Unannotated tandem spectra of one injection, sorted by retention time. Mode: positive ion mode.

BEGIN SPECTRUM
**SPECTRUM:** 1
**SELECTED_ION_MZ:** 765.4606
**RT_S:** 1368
m/e INTENSITY
120.004 112
284.196 38
285.180 38
312.227 73
326.244 32
427.254 78
667.463 105
668.468 42
697.474 1000
698.477 409
699.479 88
719.456 92
720.463 39
763.498 23
END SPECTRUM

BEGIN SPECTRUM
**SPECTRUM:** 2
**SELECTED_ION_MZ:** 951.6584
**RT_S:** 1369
m/e INTENSITY
324.158 9
639.355 17
951.658 1000
END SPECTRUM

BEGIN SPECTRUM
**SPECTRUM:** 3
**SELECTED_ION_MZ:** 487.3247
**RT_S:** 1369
m/e INTENSITY
486.355 14
487.324 1000
487.360 195
END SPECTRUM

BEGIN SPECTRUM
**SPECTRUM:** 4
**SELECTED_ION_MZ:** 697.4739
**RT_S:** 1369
m/e INTENSITY
62.981 26
120.003 94
284.197 18
285.180 24
309.278 24
312.229 36
326.242 16
427.254 50
457.266 29
667.463 231
668.467 116
669.470 29
697.473 1000
END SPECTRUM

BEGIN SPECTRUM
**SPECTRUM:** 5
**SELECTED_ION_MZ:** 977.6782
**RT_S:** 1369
m/e INTENSITY
977.681 1000
END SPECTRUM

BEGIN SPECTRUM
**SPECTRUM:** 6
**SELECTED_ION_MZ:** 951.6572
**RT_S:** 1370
m/e INTENSITY
639.354 10
949.639 10
951.658 1000
END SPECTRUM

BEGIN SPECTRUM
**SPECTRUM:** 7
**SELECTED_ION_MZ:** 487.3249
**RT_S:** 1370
m/e INTENSITY
487.324 1000
487.360 213
END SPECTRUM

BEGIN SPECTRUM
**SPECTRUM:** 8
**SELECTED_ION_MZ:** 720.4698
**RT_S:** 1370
m/e INTENSITY
309.278 19
654.433 18
655.437 19
717.965 21
718.479 34
720.470 1000
END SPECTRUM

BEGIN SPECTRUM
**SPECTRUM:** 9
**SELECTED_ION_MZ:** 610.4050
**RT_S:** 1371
m/e INTENSITY
608.401 34
608.902 33
610.405 1000
END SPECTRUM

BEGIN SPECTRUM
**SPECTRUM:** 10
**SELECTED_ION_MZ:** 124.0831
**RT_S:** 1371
m/e INTENSITY
62.929 161
64.927 156
77.039 53
79.054 78
82.065 35
83.060 154
106.066 73
107.072 29
121.088 34
121.967 54
122.097 1000
END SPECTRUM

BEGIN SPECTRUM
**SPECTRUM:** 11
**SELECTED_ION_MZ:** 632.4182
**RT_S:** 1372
m/e INTENSITY
90.977 42
158.963 10
226.952 85
294.939 10
362.927 24
630.413 44
630.500 16
630.915 37
632.418 1000
END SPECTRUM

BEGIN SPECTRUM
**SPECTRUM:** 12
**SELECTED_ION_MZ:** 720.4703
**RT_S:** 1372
m/e INTENSITY
654.433 25
718.484 21
720.471 1000
END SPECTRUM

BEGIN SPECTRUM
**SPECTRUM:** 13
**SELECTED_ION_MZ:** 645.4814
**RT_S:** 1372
m/e INTENSITY
610.405 81
610.907 84
611.410 83
642.932 95
643.432 117
643.934 70
645.481 1000
END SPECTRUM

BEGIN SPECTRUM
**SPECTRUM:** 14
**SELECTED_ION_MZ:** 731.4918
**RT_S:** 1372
m/e INTENSITY
637.403 37
667.464 57
698.459 43
698.959 29
699.463 89
699.965 71
728.964 51
729.476 155
729.579 32
729.975 176
731.492 1000
END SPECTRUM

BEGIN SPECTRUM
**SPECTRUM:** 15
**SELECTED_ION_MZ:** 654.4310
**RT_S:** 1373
m/e INTENSITY
277.217 12
308.259 16
654.432 1000
END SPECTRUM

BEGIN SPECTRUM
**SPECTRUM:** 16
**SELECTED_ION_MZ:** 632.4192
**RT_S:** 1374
m/e INTENSITY
90.977 32
226.952 61
630.413 57
630.497 23
630.914 33
632.418 1000
END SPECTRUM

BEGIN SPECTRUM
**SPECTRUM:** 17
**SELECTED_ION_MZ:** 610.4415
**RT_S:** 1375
m/e INTENSITY
370.233 104
371.235 24
610.442 1000
END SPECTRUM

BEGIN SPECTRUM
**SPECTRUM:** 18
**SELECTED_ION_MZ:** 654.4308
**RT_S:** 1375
m/e INTENSITY
652.428 21
652.928 24
654.430 1000
END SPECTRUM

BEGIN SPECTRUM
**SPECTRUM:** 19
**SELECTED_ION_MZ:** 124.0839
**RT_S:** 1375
m/e INTENSITY
62.929 61
64.927 73
77.039 23
79.054 28
82.065 12
83.060 56
106.065 35
107.072 17
121.088 13
121.965 15
122.096 360
124.087 1000
END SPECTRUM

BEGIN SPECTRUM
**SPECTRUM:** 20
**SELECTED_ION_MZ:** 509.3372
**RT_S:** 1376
m/e INTENSITY
469.377 18
507.329 19
509.337 1000
END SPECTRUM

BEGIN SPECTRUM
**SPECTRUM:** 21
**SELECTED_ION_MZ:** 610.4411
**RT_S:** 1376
m/e INTENSITY
120.003 12
326.268 11
370.233 123
371.236 22
610.442 1000
END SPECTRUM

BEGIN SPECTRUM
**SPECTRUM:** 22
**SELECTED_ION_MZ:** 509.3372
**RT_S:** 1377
m/e INTENSITY
469.379 15
507.328 15
509.336 1000
END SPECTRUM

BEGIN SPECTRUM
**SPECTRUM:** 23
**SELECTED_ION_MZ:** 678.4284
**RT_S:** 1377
m/e INTENSITY
370.233 92
610.442 766
611.445 321
612.450 56
676.445 1000
676.492 46
END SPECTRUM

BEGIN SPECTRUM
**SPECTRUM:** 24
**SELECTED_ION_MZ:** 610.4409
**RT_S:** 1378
m/e INTENSITY
370.232 108
371.234 24
610.440 1000
END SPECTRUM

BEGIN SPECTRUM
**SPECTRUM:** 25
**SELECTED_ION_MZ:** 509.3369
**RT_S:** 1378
m/e INTENSITY
469.379 14
507.326 11
509.336 1000
END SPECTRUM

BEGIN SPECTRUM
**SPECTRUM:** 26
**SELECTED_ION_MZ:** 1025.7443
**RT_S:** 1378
m/e INTENSITY
727.496 12
743.491 19
1023.729 454
1025.743 1000
END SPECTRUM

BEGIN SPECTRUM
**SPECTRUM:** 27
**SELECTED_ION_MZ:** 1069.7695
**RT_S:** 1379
m/e INTENSITY
771.523 34
787.510 21
1067.755 478
1069.769 1000
END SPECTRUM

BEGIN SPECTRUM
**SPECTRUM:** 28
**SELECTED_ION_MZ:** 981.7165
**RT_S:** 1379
m/e INTENSITY
370.232 20
683.465 12
979.703 435
981.718 1000
END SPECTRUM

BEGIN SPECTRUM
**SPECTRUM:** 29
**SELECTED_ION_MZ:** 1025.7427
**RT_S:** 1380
m/e INTENSITY
727.496 17
1023.729 547
1025.744 1000
END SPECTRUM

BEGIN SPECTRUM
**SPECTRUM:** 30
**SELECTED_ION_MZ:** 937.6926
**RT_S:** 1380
m/e INTENSITY
610.441 23
935.678 349
937.693 1000
END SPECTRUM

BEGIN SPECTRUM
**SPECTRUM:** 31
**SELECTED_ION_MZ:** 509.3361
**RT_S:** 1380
m/e INTENSITY
469.377 18
507.327 24
509.336 1000
END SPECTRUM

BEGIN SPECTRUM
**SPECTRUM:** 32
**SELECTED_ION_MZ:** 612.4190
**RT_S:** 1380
m/e INTENSITY
370.234 97
371.235 28
610.440 412
610.907 43
612.420 1000
END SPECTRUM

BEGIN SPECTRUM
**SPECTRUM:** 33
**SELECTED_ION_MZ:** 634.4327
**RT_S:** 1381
m/e INTENSITY
90.977 38
226.952 113
362.927 24
601.402 11
601.901 11
632.418 46
632.919 52
634.433 1000
END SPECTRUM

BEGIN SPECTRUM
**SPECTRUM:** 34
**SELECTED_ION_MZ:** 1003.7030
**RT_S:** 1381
m/e INTENSITY
226.952 23
370.234 25
1001.704 26
1001.738 36
1003.705 1000
END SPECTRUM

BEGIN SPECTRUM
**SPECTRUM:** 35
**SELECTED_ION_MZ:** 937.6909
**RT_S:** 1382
m/e INTENSITY
935.679 540
937.694 1000
END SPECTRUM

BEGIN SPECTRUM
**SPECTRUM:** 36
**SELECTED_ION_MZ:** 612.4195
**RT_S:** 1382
m/e INTENSITY
370.233 96
371.236 28
610.408 54
610.442 438
610.907 57
612.420 1000
END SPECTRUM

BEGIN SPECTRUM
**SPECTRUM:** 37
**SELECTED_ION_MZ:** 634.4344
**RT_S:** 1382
m/e INTENSITY
90.976 27
158.965 10
226.951 94
294.939 11
362.927 20
601.399 10
632.419 31
632.919 32
634.433 1000
END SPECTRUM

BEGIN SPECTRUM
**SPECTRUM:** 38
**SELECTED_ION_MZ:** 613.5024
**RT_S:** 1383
m/e INTENSITY
610.908 19
611.412 305
611.443 161
611.914 265
613.501 1000
END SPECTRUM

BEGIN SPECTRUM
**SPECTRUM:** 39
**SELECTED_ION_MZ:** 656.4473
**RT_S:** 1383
m/e INTENSITY
589.397 20
623.412 17
623.914 23
654.432 47
654.933 39
656.446 1000
END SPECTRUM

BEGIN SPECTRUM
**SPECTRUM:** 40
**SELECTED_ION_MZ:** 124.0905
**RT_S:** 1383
m/e INTENSITY
62.929 71
64.927 68
77.038 19
79.054 25
82.065 17
83.060 62
106.065 31
107.073 21
121.088 16
121.966 19
122.096 383
124.087 1000
END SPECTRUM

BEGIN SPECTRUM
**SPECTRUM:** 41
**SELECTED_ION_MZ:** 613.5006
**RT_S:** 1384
m/e INTENSITY
547.430 11
610.907 15
611.413 149
611.444 86
611.914 145
613.500 1000
END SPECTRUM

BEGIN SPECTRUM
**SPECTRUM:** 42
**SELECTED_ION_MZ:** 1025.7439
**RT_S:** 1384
m/e INTENSITY
90.976 9
727.495 15
743.493 9
1023.730 377
1025.745 1000
END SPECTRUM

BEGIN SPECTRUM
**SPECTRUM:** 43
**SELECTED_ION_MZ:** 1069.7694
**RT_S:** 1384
m/e INTENSITY
771.523 41
772.527 14
785.501 9
787.518 21
788.520 12
843.542 13
1067.755 378
1069.770 1000
END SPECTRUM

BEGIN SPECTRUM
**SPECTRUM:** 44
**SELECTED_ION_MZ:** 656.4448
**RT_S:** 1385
m/e INTENSITY
589.397 12
590.407 15
654.432 20
654.932 38
656.446 1000
END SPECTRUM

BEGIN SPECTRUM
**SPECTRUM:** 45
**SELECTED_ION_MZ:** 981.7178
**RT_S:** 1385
m/e INTENSITY
683.470 9
979.704 379
981.719 1000
END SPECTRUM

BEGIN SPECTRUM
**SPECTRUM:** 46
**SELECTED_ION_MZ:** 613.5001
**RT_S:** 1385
m/e INTENSITY
547.434 7
610.903 7
611.412 83
611.442 21
611.914 103
613.500 1000
END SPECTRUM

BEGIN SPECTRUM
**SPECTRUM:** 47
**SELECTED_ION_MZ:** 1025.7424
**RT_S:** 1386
m/e INTENSITY
727.494 14
728.500 7
743.491 9
799.518 7
1023.729 321
1025.744 1000
END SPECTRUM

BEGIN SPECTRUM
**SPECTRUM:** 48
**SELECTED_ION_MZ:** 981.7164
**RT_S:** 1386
m/e INTENSITY
683.474 7
699.460 11
755.488 7
979.703 314
981.718 1000
END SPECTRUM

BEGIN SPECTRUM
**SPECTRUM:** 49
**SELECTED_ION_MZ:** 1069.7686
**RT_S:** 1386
m/e INTENSITY
771.521 34
772.524 16
787.519 25
788.516 11
844.551 8
1067.755 324
1069.770 1000
END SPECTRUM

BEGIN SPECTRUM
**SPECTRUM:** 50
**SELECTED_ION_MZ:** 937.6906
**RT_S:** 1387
m/e INTENSITY
226.951 9
935.678 326
937.692 1000
END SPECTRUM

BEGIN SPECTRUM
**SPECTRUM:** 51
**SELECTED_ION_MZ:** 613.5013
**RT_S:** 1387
m/e INTENSITY
611.412 129
611.914 130
613.500 1000
END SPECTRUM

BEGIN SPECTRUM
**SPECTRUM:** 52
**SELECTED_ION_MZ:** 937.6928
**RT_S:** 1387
m/e INTENSITY
935.677 354
937.692 1000
END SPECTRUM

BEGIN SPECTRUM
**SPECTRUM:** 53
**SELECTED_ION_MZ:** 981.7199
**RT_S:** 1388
m/e INTENSITY
226.950 11
683.470 9
979.704 409
981.719 1000
END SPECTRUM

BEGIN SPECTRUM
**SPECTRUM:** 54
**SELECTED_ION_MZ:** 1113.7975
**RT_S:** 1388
m/e INTENSITY
815.549 42
816.552 20
831.542 23
1111.781 393
1113.796 1000
END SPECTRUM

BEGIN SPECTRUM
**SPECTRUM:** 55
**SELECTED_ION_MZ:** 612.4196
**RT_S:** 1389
m/e INTENSITY
610.405 16
610.441 17
610.909 13
612.420 1000
END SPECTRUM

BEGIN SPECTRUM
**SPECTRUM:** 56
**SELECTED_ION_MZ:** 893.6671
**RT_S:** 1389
m/e INTENSITY
90.976 13
226.950 12
891.651 322
893.666 1000
END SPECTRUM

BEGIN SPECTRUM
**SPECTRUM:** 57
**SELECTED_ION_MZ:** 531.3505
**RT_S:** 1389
m/e INTENSITY
530.379 49
530.880 27
531.350 1000
531.386 155
END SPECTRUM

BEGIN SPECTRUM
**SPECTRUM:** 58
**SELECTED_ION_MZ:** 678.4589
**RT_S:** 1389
m/e INTENSITY
610.443 19
611.412 21
611.916 24
612.422 52
612.921 37
613.421 12
645.427 27
645.929 19
676.445 25
676.495 11
676.943 26
678.459 1000
END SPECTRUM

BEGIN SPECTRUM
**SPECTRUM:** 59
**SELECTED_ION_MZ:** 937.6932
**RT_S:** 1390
m/e INTENSITY
226.950 14
356.217 46
598.439 38
599.446 14
666.430 25
935.679 611
937.693 1000
END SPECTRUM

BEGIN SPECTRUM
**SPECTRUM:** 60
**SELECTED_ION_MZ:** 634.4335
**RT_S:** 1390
m/e INTENSITY
90.976 20
226.952 43
307.262 6
309.278 6
362.927 11
632.419 13
632.918 16
634.433 1000
END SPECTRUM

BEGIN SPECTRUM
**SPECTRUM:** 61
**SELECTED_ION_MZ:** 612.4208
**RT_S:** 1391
m/e INTENSITY
309.281 9
610.406 12
610.438 16
610.909 10
612.419 1000
END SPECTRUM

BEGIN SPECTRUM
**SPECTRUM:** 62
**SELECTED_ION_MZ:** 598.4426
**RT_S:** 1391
m/e INTENSITY
356.217 112
357.220 20
596.419 14
596.921 15
598.441 1000
END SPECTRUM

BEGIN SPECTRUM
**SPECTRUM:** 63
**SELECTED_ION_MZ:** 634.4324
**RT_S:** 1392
m/e INTENSITY
90.977 10
226.952 32
309.279 6
362.927 7
632.418 10
632.920 12
634.432 1000
END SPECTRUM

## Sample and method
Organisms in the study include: Alphaproteobacteria, Gammaproteobacteria, Epsilonproteobacteria, Rubrobacteridae
Acquired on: maXis
Material: bacterial cells
Method: C18 reversed phase, positive ESI, maXis QToF
Extract: acetone extract of biomass
Title: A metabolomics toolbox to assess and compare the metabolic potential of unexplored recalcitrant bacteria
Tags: recalcitrant bacteria, marine bacteria, soil bacteria, novel bacteria species
